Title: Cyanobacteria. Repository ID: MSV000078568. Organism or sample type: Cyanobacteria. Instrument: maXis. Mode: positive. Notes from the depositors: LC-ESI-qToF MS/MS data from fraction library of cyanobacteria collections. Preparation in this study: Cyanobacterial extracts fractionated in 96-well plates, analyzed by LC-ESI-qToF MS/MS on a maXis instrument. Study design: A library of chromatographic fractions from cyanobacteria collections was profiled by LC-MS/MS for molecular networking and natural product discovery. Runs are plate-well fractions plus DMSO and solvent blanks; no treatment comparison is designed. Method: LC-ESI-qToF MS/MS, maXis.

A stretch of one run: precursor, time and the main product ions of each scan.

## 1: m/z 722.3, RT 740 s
strong (>30%): 685.4
medium (5-30%): 227.0 294.9 673.7 686.4 718.8 719.5 719.6 719.8 722.5

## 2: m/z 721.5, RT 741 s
strong (>30%): 227.0 685.4 718.8
medium (5-30%): 242.9 362.9 430.9 718.6 719.8 721.5 721.6

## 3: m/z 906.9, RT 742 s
strong (>30%): 227.0 362.9
medium (5-30%): 159.0 430.9 431.9 634.9 702.9 770.9 903.5 904.6

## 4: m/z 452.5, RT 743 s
strong (>30%): 452.5
medium (5-30%): 132.2 228.2 245.1 256.3 338.3 438.9 452.3 452.6 452.8

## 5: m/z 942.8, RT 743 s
strong (>30%): 227.0 494.6 657.4 940.0 940.7 942.7
medium (5-30%): 159.0 362.9 498.9 939.6

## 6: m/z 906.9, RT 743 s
strong (>30%): 227.0 362.9
medium (5-30%): 159.0 430.9 498.9 566.9 626.3 634.9 702.9 770.9

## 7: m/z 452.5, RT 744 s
strong (>30%): 452.5
medium (5-30%): 112.2 123.2 178.8 228.2 256.3 284.3 352.5 385.2 421.2

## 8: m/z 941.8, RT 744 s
strong (>30%): 227.0 941.7
medium (5-30%): 294.9 362.9 466.5 494.6 495.6 702.9 939.6 940.0

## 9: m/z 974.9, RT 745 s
strong (>30%): 226.9 362.9 838.8
medium (5-30%): 159.0 294.9 430.9 566.9 634.9 702.9 770.8

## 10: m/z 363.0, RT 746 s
strong (>30%): 159.0 227.0
medium (5-30%): 44.9 228.0 229.0 336.2 360.3 360.3 361.2 363.2

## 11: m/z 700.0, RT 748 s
strong (>30%): 227.0 430.9 566.9
medium (5-30%): 159.0 294.9 362.9 498.9 634.9 698.5 700.2
